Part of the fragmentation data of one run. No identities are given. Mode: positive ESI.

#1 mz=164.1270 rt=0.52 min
#m/z INTENSITY
120.0810 999
103.0545 876
164.1297 125
119.0725 112
91.0538 104
107.0503 81
102.0925 51
102.0461 49

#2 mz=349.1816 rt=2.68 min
#m/z INTENSITY
349.1811 999
199.1308 166
288.2149 34

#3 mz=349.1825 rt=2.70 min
#m/z INTENSITY
349.1803 999
199.1312 209
200.1368 47

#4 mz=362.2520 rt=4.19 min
#m/z INTENSITY
243.1581 999
244.1624 130
362.2513 102
135.1166 67

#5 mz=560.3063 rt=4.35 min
#m/z INTENSITY
560.3068 999
166.0894 60
177.1110 52

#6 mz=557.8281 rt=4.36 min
#m/z INTENSITY
144.0733 999
133.0897 864

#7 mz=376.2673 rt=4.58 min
#m/z INTENSITY
257.1736 999
258.1757 120
376.2640 104
149.1320 82
259.1765 56
243.1545 48

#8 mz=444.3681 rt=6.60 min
#m/z INTENSITY
307.2621 999
444.3666 621
308.2639 218
99.0443 168
325.2717 167
245.2247 136
263.2344 121
95.0853 84
109.1007 72
161.1318 55

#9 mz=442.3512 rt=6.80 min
#m/z INTENSITY
323.2564 999
442.3497 376
324.2576 292
325.2712 129
99.0411 126
261.2206 126
141.1243 112
109.1005 109
113.9649 108
135.1182 104

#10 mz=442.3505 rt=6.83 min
#m/z INTENSITY
323.2554 999
324.2592 223
442.3463 188
153.1261 142
325.2643 60
135.1160 46
109.0997 44
121.1035 42

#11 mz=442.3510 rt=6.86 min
#m/z INTENSITY
323.2568 999
324.2613 239
442.3446 232
325.2718 203
141.1281 87
197.1486 83
115.9634 80
107.0831 54
121.0970 53

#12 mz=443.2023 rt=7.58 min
#m/z INTENSITY
443.2033 999
142.9381 273
363.2485 60
144.9380 34
370.6927 31
437.1954 28

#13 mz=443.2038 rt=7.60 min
#m/z INTENSITY
443.2042 999
142.9379 200
363.2462 59
195.0588 23
323.2507 19
175.0520 17
319.2227 15
364.2505 14
193.0625 14

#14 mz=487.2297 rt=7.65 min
#m/z INTENSITY
487.2288 999
419.1759 212
401.1636 183
142.9375 165
365.1429 134
383.1525 130
437.1882 89
367.2786 81
420.1768 74
438.1908 67

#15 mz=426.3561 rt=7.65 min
#m/z INTENSITY
307.2612 999
308.2665 250
426.3565 241
109.1014 73
95.0861 54
309.2682 42

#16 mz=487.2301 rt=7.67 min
#m/z INTENSITY
487.2296 999
383.1520 186
142.9379 161
419.1767 157
365.1443 127
437.1852 125
401.1639 97
367.2814 75
384.1586 64
407.2715 58

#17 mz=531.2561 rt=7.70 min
#m/z INTENSITY
531.2560 999
411.3023 80
451.2950 58
412.3136 31

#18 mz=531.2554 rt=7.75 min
#m/z INTENSITY
531.2557 999
411.3058 151
142.9382 82
451.2941 41

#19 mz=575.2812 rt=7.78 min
#m/z INTENSITY
575.2815 999
455.3304 151
495.3281 47
456.3333 36

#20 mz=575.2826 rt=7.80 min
#m/z INTENSITY
575.2823 999
455.3354 137
495.3262 65
142.9386 36
456.3339 33

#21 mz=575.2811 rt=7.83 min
#m/z INTENSITY
575.2825 999
455.3322 129
142.9356 26
456.3427 24
471.3215 23
495.3259 20

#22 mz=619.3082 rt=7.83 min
#m/z INTENSITY
619.3083 999
499.3613 103
539.3446 33

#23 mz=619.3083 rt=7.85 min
#m/z INTENSITY
619.3098 999
499.3607 62
500.3600 20

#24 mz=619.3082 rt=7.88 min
#m/z INTENSITY
619.3085 999
499.3608 87
539.3550 29
540.3595 20
500.3595 19
133.0807 19
283.2649 18

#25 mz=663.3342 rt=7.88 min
#m/z INTENSITY
663.3337 999
543.3912 34

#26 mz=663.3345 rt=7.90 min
#m/z INTENSITY
663.3345 999
543.3838 39
661.3911 17

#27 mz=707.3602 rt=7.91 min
#m/z INTENSITY
707.3600 999
587.4229 37
607.4214 26

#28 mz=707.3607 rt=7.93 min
#m/z INTENSITY
707.3610 999
587.4119 46
133.0850 24
605.4168 21
177.1084 20
607.4249 19

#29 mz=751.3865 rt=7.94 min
#m/z INTENSITY
751.3878 999
651.4523 49

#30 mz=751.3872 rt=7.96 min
#m/z INTENSITY
751.3885 999
403.3519 32
650.4434 31

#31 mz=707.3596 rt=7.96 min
#m/z INTENSITY
707.3604 999
587.3934 51
587.4320 39
337.2039 33

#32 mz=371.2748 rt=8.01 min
#m/z INTENSITY
371.2753 999
283.2610 625
284.2652 55

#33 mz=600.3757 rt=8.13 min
#m/z INTENSITY
600.3748 999
333.1855 51
133.0879 46
177.1187 38

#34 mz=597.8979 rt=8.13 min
#m/z INTENSITY
595.3801 999
596.3902 412
144.5799 153

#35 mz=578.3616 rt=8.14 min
#m/z INTENSITY
578.3621 999
575.3566 45
576.3641 32
133.0836 31
333.1881 26
289.1624 24

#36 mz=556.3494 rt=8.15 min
#m/z INTENSITY
556.3496 999
553.8372 43
554.3549 34
553.3525 33
144.0741 31
333.1829 30
289.1613 27
554.8462 23
199.0873 21

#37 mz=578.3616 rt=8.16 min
#m/z INTENSITY
578.3648 999
575.8490 69
144.0755 46
575.3516 46
377.2102 43
133.0847 42

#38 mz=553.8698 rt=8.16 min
#m/z INTENSITY
551.3546 999
552.3582 406
133.0871 142
177.1107 136
144.0776 133
333.1894 124
221.1390 104
377.2173 103

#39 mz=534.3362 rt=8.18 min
#m/z INTENSITY
534.3362 999
133.0845 47
333.1868 34
144.0755 32
166.0889 28
531.8260 26
531.3302 24
177.1104 24
532.3334 22
188.1026 19

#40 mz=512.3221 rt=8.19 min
#m/z INTENSITY
512.3232 999
144.0753 43
509.8159 34
289.1604 34
133.0848 32
509.3108 31
333.1891 23
385.1678 21
177.1101 19
419.2224 19

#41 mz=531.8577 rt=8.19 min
#m/z INTENSITY
144.0752 999
221.1371 968
377.2091 944
289.1589 933
177.1109 884
133.0870 697
333.1853 551
525.2865 527
233.0706 430
166.0873 368

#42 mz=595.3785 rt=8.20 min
#m/z INTENSITY
595.3792 999
200.1007 37

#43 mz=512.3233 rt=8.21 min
#m/z INTENSITY
512.3234 999
509.8127 48
177.1139 35
333.1877 35
133.0849 34
509.3171 23
289.1620 22
377.2093 20
166.0868 17
144.0747 17

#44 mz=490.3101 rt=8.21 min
#m/z INTENSITY
490.3091 999
177.1086 28
144.0771 27
487.7985 26
133.0869 22
487.3034 22
333.1876 21
488.3036 20
377.2119 18
487.3578 16

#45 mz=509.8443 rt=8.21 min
#m/z INTENSITY
507.3262 999
508.3311 579
333.1894 124
177.1116 123
379.1573 115
324.3223 113
433.1927 96
289.1582 91
451.2050 89
133.0843 88

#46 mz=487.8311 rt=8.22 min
#m/z INTENSITY
177.1111 999
144.0752 952
377.2070 685
333.1868 511
419.2196 476
309.2782 466
481.2579 446
289.1640 431
133.0863 418
417.2098 369

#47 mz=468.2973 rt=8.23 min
#m/z INTENSITY
468.2962 999
333.1908 30
177.1107 29
465.2860 28
334.1922 28
385.1753 26
465.7893 23
133.0854 21
233.0721 21
289.1608 20

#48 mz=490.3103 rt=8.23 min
#m/z INTENSITY
490.3093 999
487.8064 80
133.0845 47
177.1088 41
487.3048 39
333.1880 33
144.0758 25
277.0944 21
233.0687 19
289.1574 19

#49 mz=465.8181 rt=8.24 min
#m/z INTENSITY
463.2998 999
464.3046 844
133.0843 323
333.1892 287
177.1111 260
377.2126 242
289.1558 238
144.0754 232
221.1338 142
233.0670 140

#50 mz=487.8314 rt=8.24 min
#m/z INTENSITY
177.1104 999
144.0730 916
289.1637 844
377.2082 771
333.1860 760
465.3011 611
133.0856 577

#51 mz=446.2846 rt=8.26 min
#m/z INTENSITY
446.2838 999
443.2769 47
443.7778 35
443.3301 31
333.1855 29
166.0881 23
177.1130 23
289.1596 21
163.0224 21
377.2088 20

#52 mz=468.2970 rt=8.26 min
#m/z INTENSITY
468.2949 999
465.2837 77
385.1744 65
144.0793 51
466.2990 51
333.1827 49
177.1114 45
444.2187 41
386.1748 38
379.1516 38

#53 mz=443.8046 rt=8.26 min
#m/z INTENSITY
177.1103 999
333.1837 904
133.0834 805
144.0742 690
233.0685 690
289.1606 631
437.2310 618
421.2655 565
399.2629 539
207.0511 483

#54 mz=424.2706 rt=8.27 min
#m/z INTENSITY
424.2699 999
309.2771 551
385.1755 150
421.7666 104
233.0679 74
422.2637 59
421.2581 53
133.0891 48
422.7637 46
386.1821 42

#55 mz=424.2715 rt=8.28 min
#m/z INTENSITY
424.2690 999
309.2749 400
385.1741 62
422.2652 60
207.0551 59
421.7599 59
233.0702 56
133.0890 51
189.0399 47
252.0824 35

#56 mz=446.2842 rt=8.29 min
#m/z INTENSITY
446.2818 999
443.2761 94
443.3252 89
377.2053 78
443.7738 78
133.0843 77
444.3328 71

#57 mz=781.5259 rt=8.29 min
#m/z INTENSITY
781.5272 999
610.3447 6

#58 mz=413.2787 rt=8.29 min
#m/z INTENSITY
297.2761 999
306.2782 123
289.1667 72
307.2815 67
298.2729 42

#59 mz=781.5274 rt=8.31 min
#m/z INTENSITY
781.5267 999

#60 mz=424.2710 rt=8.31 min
#m/z INTENSITY
324.3247 999
309.2753 122
424.2699 112
421.7663 55
383.1835 53
325.3281 49

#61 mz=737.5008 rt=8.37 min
#m/z INTENSITY
737.5008 999

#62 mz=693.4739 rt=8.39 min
#m/z INTENSITY
693.4742 999
605.4047 17

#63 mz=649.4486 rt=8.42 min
#m/z INTENSITY
649.4476 999
385.1758 12

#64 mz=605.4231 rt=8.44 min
#m/z INTENSITY
605.4222 999
605.7129 7

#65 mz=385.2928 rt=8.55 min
#m/z INTENSITY
385.2921 999
297.2771 189
298.2796 54

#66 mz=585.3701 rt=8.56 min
#m/z INTENSITY
585.3698 999
144.0759 49
333.1861 36
582.8661 31
377.2115 29
309.2743 25
582.3522 24
583.3579 20
177.1110 20
289.1559 19

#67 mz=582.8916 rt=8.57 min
#m/z INTENSITY
133.0841 999
144.0754 833
166.0881 503
333.1855 500
221.1372 442
283.2624 434
289.1661 384

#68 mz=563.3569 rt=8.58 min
#m/z INTENSITY
563.3561 999
561.3947 420
560.3499 49
560.8440 34
377.2137 32
144.0748 28
177.1102 28
133.0868 26
333.1884 25
289.1623 25

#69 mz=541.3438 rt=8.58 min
#m/z INTENSITY
541.3447 999
538.8388 33
333.1833 26
538.3382 23
144.0766 21
166.0903 20
413.2903 18
525.2825 17
133.0839 16
289.1638 16

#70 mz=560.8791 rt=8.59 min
#m/z INTENSITY
133.0846 999
427.2093 689
377.2166 507
289.1563 443
439.2087 403
177.1125 378

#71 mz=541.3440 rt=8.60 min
#m/z INTENSITY
541.3438 999
333.1887 62
538.8378 42
188.1033 37
538.3352 30
340.3193 28
133.0833 26
144.0750 25
421.2367 19
177.1136 18

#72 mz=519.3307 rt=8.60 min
#m/z INTENSITY
519.3308 999
517.3689 224
516.8230 26
133.0860 24
333.1870 24
289.1563 23
144.0757 21
377.2112 20
177.1094 19
162.9884 14

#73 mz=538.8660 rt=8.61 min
#m/z INTENSITY
340.3169 999
333.1845 510
133.0873 500
177.1120 494
144.0765 423
233.0651 320
497.3268 320
378.2105 307
283.2629 274
166.0847 262

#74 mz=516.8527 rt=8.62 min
#m/z INTENSITY
133.0864 999
283.2616 501
144.0751 477
377.2115 454
333.1871 403
177.1113 374
166.0886 348
187.1326 341
289.1606 269
221.1359 248

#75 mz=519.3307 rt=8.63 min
#m/z INTENSITY
519.3303 999
517.3696 194
133.0858 43
516.8193 32
333.1873 27
166.0892 20
144.0757 18
463.2514 17
516.3156 14
289.1662 13

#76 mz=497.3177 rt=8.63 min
#m/z INTENSITY
497.3181 999
494.3102 39
494.8087 32
377.2080 26
177.1125 25
133.0862 18
333.1859 18
144.0764 14
289.1653 14
463.2456 10

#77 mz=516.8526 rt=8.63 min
#m/z INTENSITY
144.0753 999
177.1114 906
187.1322 867
133.0850 792
333.1877 599
377.2118 536
283.2601 470
289.1610 443
311.2906 404
124.0801 331

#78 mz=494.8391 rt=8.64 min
#m/z INTENSITY
133.0850 999
144.0755 584
333.1846 512
177.1113 432
166.0886 258
289.1610 215
221.1360 206
377.2145 202
331.1687 199
472.3039 198

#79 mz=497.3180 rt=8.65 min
#m/z INTENSITY
497.3176 999
144.0765 36
177.1148 35
494.8101 31
377.2134 30
494.3117 28
289.1597 26
375.1990 20
333.1869 19
221.1404 19

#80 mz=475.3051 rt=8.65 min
#m/z INTENSITY
475.3060 999
473.3448 170
133.0859 46
311.2936 40
177.1121 32
333.1878 31
472.7973 30
472.2954 23
144.0770 19
375.1942 14

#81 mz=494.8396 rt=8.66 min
#m/z INTENSITY
133.0835 999
177.1105 970
144.0742 926
377.2111 711
166.0906 627
375.2015 537
333.1886 490
289.1632 462
481.2628 414
221.1376 265

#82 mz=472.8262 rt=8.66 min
#m/z INTENSITY
133.0860 999
144.0747 922
377.2096 854
311.2940 832
233.0687 728
333.1873 656
177.1105 617
196.0849 488
471.2390 375
289.1623 371

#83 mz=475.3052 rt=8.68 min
#m/z INTENSITY
475.3040 999
473.3439 123
472.7958 42
311.2952 39
333.1863 37
472.2978 33
399.2702 29
177.1100 27
473.2917 23
133.0873 21

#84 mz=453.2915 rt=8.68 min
#m/z INTENSITY
453.2920 999
450.2845 47
133.0860 34
377.2107 28
450.7877 26
289.1575 26
177.1113 19
375.1927 18
437.2347 18
435.2193 15

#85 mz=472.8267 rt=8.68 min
#m/z INTENSITY
471.2357 999
177.1096 566
144.0753 532
142.9384 289
133.0854 260
233.0680 202
102.0672 181
333.1874 155
277.0954 152
188.1015 146

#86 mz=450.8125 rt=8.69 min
#m/z INTENSITY
369.2959 999
370.2966 219
333.1868 176
221.1333 141
177.1096 140
133.0847 103
437.2358 84
233.0714 83
377.2089 78
265.1670 70

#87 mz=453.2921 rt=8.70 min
#m/z INTENSITY
453.2915 999
450.2786 51
133.0854 42
450.7824 38
233.0677 34
451.2819 32
419.2307 30
177.1100 28
166.0893 25
207.0520 24

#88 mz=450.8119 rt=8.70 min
#m/z INTENSITY
369.2956 999
370.2993 262
133.0844 118
166.0862 87
144.0766 87
377.2047 65
371.3088 60
428.2728 59
177.1123 51
375.1927 49

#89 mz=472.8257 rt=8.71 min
#m/z INTENSITY
471.2354 999
142.9377 169
391.2821 120
311.2941 78
145.0180 60
144.0730 58
133.0851 57

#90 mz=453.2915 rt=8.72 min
#m/z INTENSITY
453.2897 999
370.2987 76
371.3048 75
451.7870 67
289.1578 60
437.2243 59

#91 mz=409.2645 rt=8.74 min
#m/z INTENSITY
409.2655 999
406.7589 548
406.2615 483
407.2574 397
407.7625 270
323.2895 257
233.0679 253
259.0856 215
362.2361 210

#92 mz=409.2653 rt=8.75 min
#m/z INTENSITY
409.2638 999
233.0680 564
406.7529 425
407.2616 405

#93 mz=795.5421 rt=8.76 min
#m/z INTENSITY
795.5418 999

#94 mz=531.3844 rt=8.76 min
#m/z INTENSITY
531.3849 999
449.2629 13

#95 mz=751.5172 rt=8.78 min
#m/z INTENSITY
751.5147 999

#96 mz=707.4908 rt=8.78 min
#m/z INTENSITY
707.4899 999

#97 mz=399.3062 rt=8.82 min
#m/z INTENSITY
311.2926 999
399.3059 560
312.2980 172
309.2741 51

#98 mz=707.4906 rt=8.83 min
#m/z INTENSITY
707.4911 999
704.4543 7

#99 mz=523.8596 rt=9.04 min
#m/z INTENSITY
177.1113 999
133.0836 822
333.1896 811
377.2107 704
221.1354 461
166.0870 457
144.0767 395
509.4126 329
283.2629 259
188.0977 250

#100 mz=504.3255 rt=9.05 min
#m/z INTENSITY
504.3248 999
501.3124 46
144.0783 41
133.0863 36
501.8178 35
377.2150 33
481.2573 29
177.1131 29
333.1893 25
265.1629 19

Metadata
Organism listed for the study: Homo sapiens
Instrument: maXis
Material: child mattress dust
Health: no asthma
Title: Mattress Dust
